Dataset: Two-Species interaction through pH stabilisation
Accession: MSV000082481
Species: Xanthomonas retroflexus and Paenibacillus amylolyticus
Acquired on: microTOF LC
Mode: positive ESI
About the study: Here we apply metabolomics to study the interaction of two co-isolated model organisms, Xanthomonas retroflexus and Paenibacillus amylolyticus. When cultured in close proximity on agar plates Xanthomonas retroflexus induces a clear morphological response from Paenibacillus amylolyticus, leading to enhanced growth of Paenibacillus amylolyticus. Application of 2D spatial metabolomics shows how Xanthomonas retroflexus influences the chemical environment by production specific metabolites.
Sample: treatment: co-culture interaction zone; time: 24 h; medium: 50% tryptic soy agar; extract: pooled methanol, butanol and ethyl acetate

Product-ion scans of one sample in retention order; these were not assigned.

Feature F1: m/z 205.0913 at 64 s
(91.0641;11) (115.0643;35) (116.0667;6) (117.0696;20) (118.0748;100) (119.0785;7) (130.0739;15) (132.0892;18) (142.0723;21) (143.0809;65) (144.0869;29) (146.0682;46) (159.0989;12) (170.0661;13)

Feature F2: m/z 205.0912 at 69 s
(91.0636;9) (115.0639;41) (116.0668;8) (117.0685;28) (118.0752;100) (119.0780;8) (130.0739;22) (132.0890;22) (142.0724;28) (143.0815;63) (144.0871;34) (146.0687;51) (159.0984;10) (170.0661;13)

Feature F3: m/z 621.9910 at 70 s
(269.9385;15) (289.9543;14) (329.9626;11) (331.9597;20) (351.9687;15) (393.9728;36) (413.9777;19) (415.9757;20) (455.9890;35) (475.9956;26) (477.9876;54) (540.0084;100) (541.0111;14) (558.0196;41)

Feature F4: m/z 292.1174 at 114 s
(118.0753;10) (119.0600;8) (130.0707;8) (132.0891;9) (136.0849;9) (142.0738;5) (143.0826;5) (144.0878;18) (146.0676;41) (147.0722;4) (159.1018;11) (170.0669;11) (188.0776;100) (189.0804;20)

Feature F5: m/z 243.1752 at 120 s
(95.0926;8) (102.1012;100) (121.1108;5) (123.1258;35) (128.1157;9)

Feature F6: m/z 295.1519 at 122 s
(91.0637;30) (107.0591;5) (118.0748;6) (119.0596;26) (120.0657;5) (136.0851;100) (137.0889;9)

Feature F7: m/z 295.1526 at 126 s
(91.0634;24) (119.0583;42) (120.0837;5) (136.0855;100) (137.0882;13)

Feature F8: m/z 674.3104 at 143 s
(147.0848;8) (227.1083;3) (233.1345;14) (244.1351;100) (245.1378;11) (261.1301;7) (268.1696;5) (407.1956;4) (504.2454;6)

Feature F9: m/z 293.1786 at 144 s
(99.0548;5) (101.0322;5) (102.1013;22) (123.1270;12) (145.0579;34) (146.0602;5) (202.1140;100) (203.1163;9) (228.1303;6)

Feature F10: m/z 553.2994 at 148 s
(147.0851;10) (169.1410;3) (183.1561;9) (211.1511;21) (227.1088;6) (244.1358;100) (245.1381;11) (310.2169;3)

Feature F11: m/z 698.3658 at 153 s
(171.1159;9) (183.1565;34) (199.1162;9) (211.1511;53) (217.1247;61) (268.1688;25) (294.1862;20) (312.1975;100) (313.1988;25) (318.1708;55) (383.2307;17) (482.2993;9) (528.3035;26) (529.3063;9)

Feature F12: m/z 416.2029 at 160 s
(99.0536;5) (102.1015;6) (115.0488;7) (123.1268;8) (145.0583;14) (159.0724;23) (202.1139;55) (203.1163;4) (216.1297;100) (217.1335;12) (228.1277;4) (242.1456;8)

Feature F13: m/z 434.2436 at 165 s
(129.1120;34) (130.0603;18) (147.0848;32) (202.1142;28) (216.1406;29) (217.1378;20) (227.1158;22) (244.1342;100) (245.1388;20) (256.1732;21) (297.1947;33) (315.2069;30) (353.2237;21) (369.2513;22)

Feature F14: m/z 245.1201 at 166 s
(98.0685;5) (103.0631;12) (120.0908;51) (137.0779;6) (153.0739;17) (154.0814;100) (155.0847;8) (172.1172;21) (217.1385;7)

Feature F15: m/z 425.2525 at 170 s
(98.0665;3) (116.0812;14) (169.1418;70) (170.1432;4) (183.1561;49) (184.1572;6) (197.1353;45) (198.1404;5) (211.1510;100) (212.1537;15) (215.1465;11) (241.1582;4) (310.2197;12) (312.2014;8)

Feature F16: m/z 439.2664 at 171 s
(126.0625;4) (183.1558;23) (195.1213;4) (211.1516;21) (229.1606;100) (230.1638;15) (326.2118;65) (327.2129;10)

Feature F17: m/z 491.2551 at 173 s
(120.0900;3) (136.0847;39) (137.0852;3) (183.1545;4) (211.1493;5) (229.1595;100) (230.1627;10) (233.1358;4) (235.1501;15) (245.1344;7) (261.1287;3)

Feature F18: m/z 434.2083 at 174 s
(110.0809;97) (120.0890;19) (129.1113;61) (166.0703;19) (176.1250;38) (202.1140;44) (207.1545;25) (221.1444;21) (226.1255;33) (234.1349;20) (251.1542;28) (263.1436;100) (264.1445;21) (337.1529;24)

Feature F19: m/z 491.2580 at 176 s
(136.0849;31) (229.1608;100) (230.1640;11) (235.1504;17) (245.1351;15)

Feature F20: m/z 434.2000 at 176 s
(110.0811;100) (129.1121;87) (176.1257;41) (202.1137;44) (207.1576;23) (221.1455;24) (226.1239;32) (235.1270;17) (251.1564;28) (263.1453;94) (264.1468;20) (302.1595;22) (337.1550;20) (355.1650;17)

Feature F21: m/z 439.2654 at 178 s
(98.0695;4) (126.0636;3) (183.1557;23) (195.1196;4) (211.1505;27) (212.1523;3) (229.1603;100) (230.1649;13) (326.2119;72) (327.2135;12)

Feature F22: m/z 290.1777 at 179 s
(99.0546;6) (101.0327;8) (102.1012;32) (123.1272;12) (128.1162;7) (145.0571;46) (146.0678;7) (202.1142;100) (203.1141;9) (228.1269;6) (245.1584;6)

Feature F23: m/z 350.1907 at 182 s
(99.0542;8) (102.1005;10) (115.0525;6) (123.1253;12) (143.1024;24) (145.0582;34) (159.0727;15) (202.1142;100) (203.1170;6) (216.1293;27) (217.1333;6) (227.1421;7) (245.1530;8) (324.2206;6)

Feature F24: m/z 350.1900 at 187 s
(99.0534;8) (115.0508;7) (120.0898;9) (123.1259;13) (130.0742;8) (143.1016;30) (145.0565;40) (159.0713;8) (202.1134;100) (203.1183;10) (216.1283;30) (228.1264;10) (245.1578;7) (324.2194;5)

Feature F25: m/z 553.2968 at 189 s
(120.0923;3) (155.1254;4) (195.1195;3) (200.1458;19) (201.1500;4) (228.1397;7) (229.1604;97) (230.1642;10) (326.2123;100) (327.2148;18)

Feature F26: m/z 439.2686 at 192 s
(98.0692;5) (116.0805;14) (126.0647;4) (183.1562;80) (184.1587;13) (211.1513;100) (212.1526;12) (229.1609;44) (230.1630;4) (324.2340;6) (326.2110;24) (327.2169;4)

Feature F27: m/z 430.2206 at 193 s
(115.0478;7) (123.1250;3) (159.0721;21) (216.1291;100) (217.1316;12) (242.1443;9)

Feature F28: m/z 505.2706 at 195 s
(120.0888;14) (136.0849;42) (147.1203;13) (155.0891;31) (183.1553;32) (217.1397;39) (229.1592;100) (230.1616;15) (244.1708;43) (245.1381;13) (249.1633;22) (252.1379;28) (337.2270;43) (365.2209;25)

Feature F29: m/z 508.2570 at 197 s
(120.0909;21) (136.0850;51) (155.0892;58) (183.1554;41) (217.1400;69) (226.1609;18) (233.1343;28) (240.1771;25) (244.1716;99) (252.1390;49) (261.1285;28) (337.2263;100) (338.2297;21) (365.2214;55)

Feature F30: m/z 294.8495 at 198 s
(99.0525;17) (101.0320;8) (102.1005;33) (115.0491;11) (123.1247;20) (143.1018;13) (145.0577;44) (159.0730;17) (202.1128;100) (203.1170;19) (216.1287;35) (217.1333;9) (227.1441;9) (245.1528;15)
